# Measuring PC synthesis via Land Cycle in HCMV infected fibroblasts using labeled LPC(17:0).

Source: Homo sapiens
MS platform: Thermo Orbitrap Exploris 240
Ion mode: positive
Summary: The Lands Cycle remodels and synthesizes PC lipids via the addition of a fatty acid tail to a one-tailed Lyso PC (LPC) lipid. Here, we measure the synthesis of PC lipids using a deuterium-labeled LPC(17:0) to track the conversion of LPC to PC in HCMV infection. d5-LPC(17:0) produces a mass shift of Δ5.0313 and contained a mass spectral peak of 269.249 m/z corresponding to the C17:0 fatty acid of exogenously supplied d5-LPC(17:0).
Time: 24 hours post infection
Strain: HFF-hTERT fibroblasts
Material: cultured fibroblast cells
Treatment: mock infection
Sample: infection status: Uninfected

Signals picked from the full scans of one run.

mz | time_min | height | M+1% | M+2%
221.1171 | 1.63 | 4.7e4 | - | -
257.1359 | 1.65 | 1.4e5 | - | -
216.9226 | 1.65 | 1.1e5 | - | -
252.1570 | 1.65 | 1.0e5 | - | -
483.2716 | 1.65 | 7.5e4 | - | -
752.5720 | 1.65 | 5.9e4 | - | -
762.6011 | 1.65 | 5.0e4 | - | -
770.6329 | 1.65 | 4.9e4 | - | -
618.5951 | 1.65 | 4.9e4 | - | -
586.7289 | 1.65 | 4.8e4 | - | -
386.2901 | 1.66 | 9.9e4 | - | -
216.1287 | 1.66 | 6.3e4 | - | -
253.1046 | 1.66 | 5.3e4 | - | -
712.6746 | 1.66 | 5.0e4 | - | -
315.1777 | 1.67 | 1.1e5 | - | -
425.2144 | 1.67 | 6.8e4 | - | -
704.6429 | 1.67 | 5.2e4 | - | -
243.1374 | 1.67 | 5.2e4 | - | -
331.2090 | 1.69 | 4.6e5 | 19 | -
309.2271 | 1.69 | 4.2e5 | 18 | -
233.0784 | 1.69 | 1.2e5 | - | -
225.1097 | 1.69 | 1.1e5 | - | -
423.2142 | 1.69 | 1.0e5 | - | -
413.2662 | 1.69 | 1.0e5 | - | -
241.1046 | 1.69 | 9.3e4 | - | -
357.2828 | 1.69 | 9.1e4 | - | -
235.0940 | 1.69 | 8.6e4 | - | -
227.1254 | 1.69 | 5.7e4 | - | -
271.1515 | 1.69 | 5.4e4 | - | -
471.2141 | 1.69 | 4.8e4 | - | -
333.1307 | 1.69 | 4.6e4 | - | -
389.2510 | 1.70 | 1.5e5 | - | -
281.1746 | 1.70 | 1.3e5 | - | -
278.2453 | 1.70 | 1.2e5 | - | -
287.1464 | 1.70 | 1.0e5 | - | -
259.1322 | 1.70 | 9.5e4 | - | -
237.1097 | 1.70 | 7.5e4 | - | -
211.0941 | 1.70 | 6.8e4 | - | -
363.1777 | 1.70 | 5.5e4 | - | -
285.1307 | 1.70 | 5.5e4 | - | -
692.6167 | 1.70 | 5.1e4 | - | -
381.1672 | 1.71 | 7.4e4 | - | -
644.6874 | 1.71 | 5.0e4 | - | -
772.6296 | 1.71 | 4.8e4 | - | -
239.0890 | 1.73 | 5.8e4 | - | -
266.1726 | 1.74 | 4.3e5 | 13 | -
596.2000 | 1.74 | 4.0e5 | 37 | -
384.2956 | 1.74 | 2.5e5 | - | -
486.3635 | 1.74 | 1.1e5 | - | -
431.0947 | 1.74 | 7.9e4 | - | -
243.1203 | 1.74 | 5.2e4 | - | -
447.2927 | 1.76 | 1.9e5 | - | -
255.1202 | 1.76 | 6.2e4 | - | -
253.1409 | 1.77 | 6.2e4 | - | -
363.1566 | 1.77 | 5.3e4 | - | -
367.2689 | 1.78 | 3.3e5 | 20 | -
261.1096 | 1.78 | 1.6e5 | - | -
281.1747 | 1.78 | 1.2e5 | - | -
217.0811 | 1.78 | 5.4e4 | - | -
425.3108 | 1.80 | 3.0e5 | - | -
250.1777 | 1.80 | 2.8e5 | 14 | -
282.2038 | 1.80 | 2.7e5 | 18 | -
265.1409 | 1.80 | 9.2e4 | - | -
353.1165 | 1.80 | 7.5e4 | - | -
451.2301 | 1.80 | 4.7e4 | - | -
435.2352 | 1.81 | 1.3e5 | - | -
251.1253 | 1.82 | 9.3e4 | - | -
245.0784 | 1.82 | 5.5e4 | - | -
368.2642 | 1.82 | 5.0e4 | - | -
505.3346 | 1.84 | 1.8e5 | - | -
385.2989 | 1.84 | 6.1e4 | - | -
269.1358 | 1.84 | 4.9e4 | - | -
277.1408 | 1.84 | 4.5e4 | - | -
387.1803 | 1.85 | 1.2e5 | - | -
319.1514 | 1.87 | 9.2e4 | - | -
223.1305 | 1.88 | 8.2e4 | - | -
239.1253 | 1.88 | 6.4e4 | - | -
346.9736 | 1.88 | 5.2e4 | - | -
243.0758 | 1.88 | 5.0e4 | - | -
506.3380 | 1.88 | 4.8e4 | - | -
441.2247 | 1.89 | 1.9e5 | 42 | -
440.2120 | 1.89 | 1.2e5 | - | -
317.1358 | 1.89 | 7.7e4 | - | -
441.2155 | 1.89 | 5.8e4 | - | -
247.1071 | 1.89 | 5.1e4 | - | -
237.1461 | 1.91 | 5.3e4 | - | -
311.2191 | 1.91 | 5.1e4 | - | -
239.1622 | 1.91 | 4.7e4 | - | -
267.1566 | 1.91 | 4.7e4 | - | -
274.2739 | 1.92 | 2.1e5 | - | -
333.1671 | 1.92 | 1.0e5 | - | -
489.2246 | 1.92 | 9.3e4 | 33 | -
299.1616 | 1.92 | 8.4e4 | - | -
228.1957 | 1.92 | 5.3e4 | - | -
247.1692 | 1.92 | 4.8e4 | - | -
271.1903 | 1.92 | 4.6e4 | - | -
311.1853 | 1.93 | 2.6e5 | 21 | -
483.3526 | 1.93 | 2.3e5 | 34 | -
277.1797 | 1.93 | 1.9e5 | - | -
226.1801 | 1.93 | 1.7e5 | - | -
317.1720 | 1.93 | 1.4e5 | - | -
221.1172 | 1.93 | 1.4e5 | - | -
206.1306 | 1.93 | 1.4e5 | - | -
259.1692 | 1.93 | 8.1e4 | - | -
267.1954 | 1.93 | 7.6e4 | - | -
281.1019 | 1.93 | 5.8e4 | - | -
745.7569 | 1.93 | 5.7e4 | - | -
279.1590 | 1.93 | 5.4e4 | - | -
207.1743 | 1.93 | 5.1e4 | - | -
767.5751 | 1.95 | 1.8e5 | - | -
774.5277 | 1.95 | 1.6e5 | - | -
770.5335 | 1.95 | 1.5e5 | - | -
368.1355 | 1.95 | 1.5e5 | - | -
757.6645 | 1.95 | 1.4e5 | - | -
760.6227 | 1.95 | 1.3e5 | - | -
764.6166 | 1.95 | 1.1e5 | - | -
765.5783 | 1.95 | 1.1e5 | - | -
762.6199 | 1.95 | 1.1e5 | - | -
265.1797 | 1.95 | 1.1e5 | - | -
484.2691 | 1.95 | 1.1e5 | - | -
277.1434 | 1.95 | 1.0e5 | - | -
752.7092 | 1.95 | 9.5e4 | - | -
755.6674 | 1.95 | 8.3e4 | - | -
329.0051 | 1.95 | 7.0e4 | - | -
766.6137 | 1.95 | 6.8e4 | - | -
763.5814 | 1.95 | 6.6e4 | - | -
293.1747 | 1.95 | 5.4e4 | - | -
221.1536 | 1.95 | 5.2e4 | - | -
749.7507 | 1.95 | 4.8e4 | - | -
742.7987 | 1.95 | 4.8e4 | - | -
775.4891 | 1.96 | 1.3e5 | - | -
209.1172 | 1.96 | 1.3e5 | - | -
759.6614 | 1.96 | 1.0e5 | - | -
658.5107 | 1.96 | 7.6e4 | - | -
718.4661 | 1.96 | 6.5e4 | - | -
758.6255 | 1.96 | 6.4e4 | - | -
600.5523 | 1.96 | 5.8e4 | - | -
761.6585 | 1.96 | 5.2e4 | - | -
716.4689 | 1.96 | 5.0e4 | - | -
426.6766 | 1.96 | 5.0e4 | - | -
662.5050 | 1.96 | 4.6e4 | - | -
327.1413 | 1.98 | 4.6e5 | 15 | -
660.5077 | 1.98 | 8.1e4 | - | -
754.7063 | 1.98 | 6.8e4 | - | -
218.1539 | 1.98 | 6.7e4 | - | -
498.3789 | 1.98 | 5.8e4 | - | -
209.1536 | 1.98 | 5.7e4 | - | -
498.3635 | 1.98 | 5.7e4 | - | -
542.5938 | 1.98 | 5.6e4 | - | -
341.1958 | 1.99 | 4.2e5 | 19 | -
285.1331 | 1.99 | 2.7e5 | 21 | -
414.2849 | 1.99 | 2.3e5 | 28 | -
439.2849 | 1.99 | 1.9e5 | 35 | 80
541.3944 | 1.99 | 1.7e5 | - | -
502.3853 | 1.99 | 1.5e5 | - | -
484.2881 | 1.99 | 1.5e5 | 32 | -
255.1590 | 1.99 | 9.3e4 | - | -
483.2919 | 1.99 | 8.4e4 | - | -
426.3142 | 1.99 | 8.2e4 | - | -
295.1903 | 1.99 | 7.9e4 | - | -
308.7623 | 1.99 | 6.5e4 | - | -
544.5908 | 1.99 | 5.7e4 | - | -
251.2005 | 1.99 | 5.4e4 | - | -
424.6798 | 1.99 | 5.4e4 | - | -
269.1746 | 1.99 | 5.3e4 | - | -
540.5967 | 1.99 | 4.9e4 | - | -
419.2403 | 2.00 | 5.7e5 | 29 | -
323.1852 | 2.00 | 1.8e5 | 25 | -
397.2584 | 2.00 | 1.7e5 | 21 | -
818.3583 | 2.00 | 1.2e5 | - | -
445.2367 | 2.00 | 1.2e5 | - | -
251.1640 | 2.00 | 5.6e4 | - | -
482.6381 | 2.00 | 5.4e4 | - | -
602.5493 | 2.02 | 8.3e4 | - | -
368.7180 | 2.02 | 6.4e4 | - | -
656.5135 | 2.02 | 5.8e4 | - | -
598.5552 | 2.02 | 4.7e4 | - | -
544.4052 | 2.03 | 9.2e4 | - | -
366.7210 | 2.03 | 7.9e4 | - | -
342.1910 | 2.03 | 6.4e4 | - | -
237.1849 | 2.03 | 6.3e4 | - | -
209.0597 | 2.04 | 1.1e5 | - | -
484.6351 | 2.04 | 7.6e4 | - | -
542.3978 | 2.04 | 5.8e4 | - | -
489.2436 | 2.04 | 4.7e4 | - | -
602.4470 | 2.06 | 7.1e4 | - | -
327.0080 | 2.06 | 6.2e4 | - | -
819.3617 | 2.08 | 7.3e4 | - | -
223.1692 | 2.08 | 4.8e4 | - | -
343.2955 | 2.13 | 5.4e4 | - | -
304.2997 | 2.13 | 4.8e4 | - | -
281.1745 | 2.14 | 6.1e4 | - | -
660.4889 | 2.14 | 5.2e4 | - | -
251.1641 | 2.14 | 5.0e4 | - | -
345.2053 | 2.14 | 4.8e4 | - | -
209.1172 | 2.15 | 1.1e5 | - | -
249.1849 | 2.15 | 5.8e4 | - | -
466.2588 | 2.17 | 5.4e4 | - | -
253.1797 | 2.17 | 4.6e4 | - | -
249.1824 | 2.18 | 1.2e5 | - | -
